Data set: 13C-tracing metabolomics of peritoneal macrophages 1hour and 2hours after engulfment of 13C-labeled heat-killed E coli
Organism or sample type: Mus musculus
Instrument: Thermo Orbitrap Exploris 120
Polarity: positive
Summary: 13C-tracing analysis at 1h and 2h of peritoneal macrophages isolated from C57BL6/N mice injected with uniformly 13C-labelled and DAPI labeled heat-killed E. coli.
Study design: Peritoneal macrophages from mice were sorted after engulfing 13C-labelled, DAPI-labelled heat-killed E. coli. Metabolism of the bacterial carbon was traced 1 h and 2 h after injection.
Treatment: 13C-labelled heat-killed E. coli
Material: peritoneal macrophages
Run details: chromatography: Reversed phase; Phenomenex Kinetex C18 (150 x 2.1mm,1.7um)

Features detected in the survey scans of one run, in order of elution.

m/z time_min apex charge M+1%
494.324 2.22 4.0e5 1 26
298.274 2.22 2.2e5 - -
552.270 2.22 2.1e5 1 32
516.306 2.22 1.3e5 - -
697.432 2.22 1.2e5 2 86
280.264 2.22 8.4e5 1 19
320.256 2.22 7.6e5 1 20
646.380 2.22 3.2e5 1 30
639.278 2.22 2.2e5 1 31
68.706 2.22 2.0e5 - -
69.256 2.22 1.9e5 - -
675.419 2.22 1.5e5 2 78
669.360 2.22 9.5e4 - -
653.406 2.23 2.4e5 2 85
486.249 2.23 1.6e5 - -
615.455 2.23 1.3e5 - -
655.884 2.23 8.3e4 - -
631.393 2.23 4.8e5 2 64
763.342 2.23 2.4e5 1 39
758.386 2.23 1.2e5 - -
520.340 2.24 1.2e6 1 28
414.358 2.24 9.7e5 1 27
542.322 2.24 4.2e5 1 29
786.601 2.24 9.0e5 - -
609.380 2.24 7.0e5 2 57
720.591 2.24 4.6e5 1 48
546.488 2.24 3.5e5 - -
796.622 2.24 3.3e5 1 52
832.415 2.24 3.0e5 2 103
788.617 2.24 2.6e5 - -
829.937 2.24 2.5e5 2 111
589.844 2.24 2.5e5 2 81
611.857 2.24 1.9e5 2 75
768.391 2.24 1.8e5 2 95
827.459 2.24 1.7e5 2 83
765.913 2.24 1.7e5 2 63
504.309 2.24 1.7e5 - -
702.214 2.24 1.6e5 1 60
506.288 2.24 1.1e5 - -
633.871 2.24 9.5e4 2 74
372.347 2.24 9.3e4 - -
763.435 2.24 8.6e4 - -
899.955 2.24 8.2e4 2 92
587.367 2.25 8.5e5 2 66
318.240 2.25 3.3e5 1 18
296.258 2.25 3.1e5 1 15
835.667 2.25 2.7e5 1 51
772.622 2.25 2.0e5 1 56
783.571 2.25 1.9e5 - -
766.539 2.25 1.8e5 - -
238.217 2.25 1.5e5 - -
902.433 2.25 1.3e5 2 101
354.285 2.25 1.1e5 - -
327.392 2.25 8.9e4 - -
896.439 2.25 8.8e4 2 125
556.304 2.25 8.6e4 - -
90.008 2.25 8.1e4 - -
838.408 2.25 8.0e4 - -
565.353 2.25 9.1e5 2 80
567.831 2.25 3.1e5 2 40
281.295 2.25 1.6e5 - -
74.060 2.25 1.4e5 - -
70.065 2.25 9.7e4 - -
113.071 2.25 1.2e6 1 5
543.340 2.25 1.1e6 2 53
102.128 2.25 1.1e6 - -
760.586 2.25 1.1e6 - -
813.685 2.25 9.4e5 1 57
99.056 2.25 8.4e5 - -
746.607 2.25 7.1e5 1 49
787.605 2.25 4.5e5 - -
545.818 2.25 3.7e5 2 49
555.362 2.25 2.9e5 1 40
807.574 2.25 2.7e5 - -
381.330 2.25 2.5e5 - -
828.552 2.25 1.9e5 1 51
762.600 2.25 1.7e5 1 52
577.344 2.25 1.7e5 - -
812.618 2.25 1.5e5 1 70
421.340 2.25 1.5e5 - -
789.621 2.25 1.5e5 - -
547.492 2.25 1.4e5 - -
717.526 2.25 1.3e5 - -
88.076 2.25 1.1e5 - -
445.120 2.25 8.1e4 - -
407.183 2.26 1.1e6 1 25
521.327 2.26 9.5e5 2 58
251.128 2.26 6.5e5 - -
101.035 2.26 3.7e5 - -
782.568 2.26 3.7e5 - -
700.573 2.26 3.7e5 - -
140.082 2.26 3.5e5 - -
430.259 2.26 2.1e5 - -
399.358 2.26 1.9e5 - -
593.442 2.26 1.8e5 2 69
385.201 2.26 1.6e5 - -
272.222 2.26 1.5e5 - -
423.157 2.26 1.5e5 - -
757.555 2.26 1.4e5 - -
822.638 2.26 1.4e5 1 58
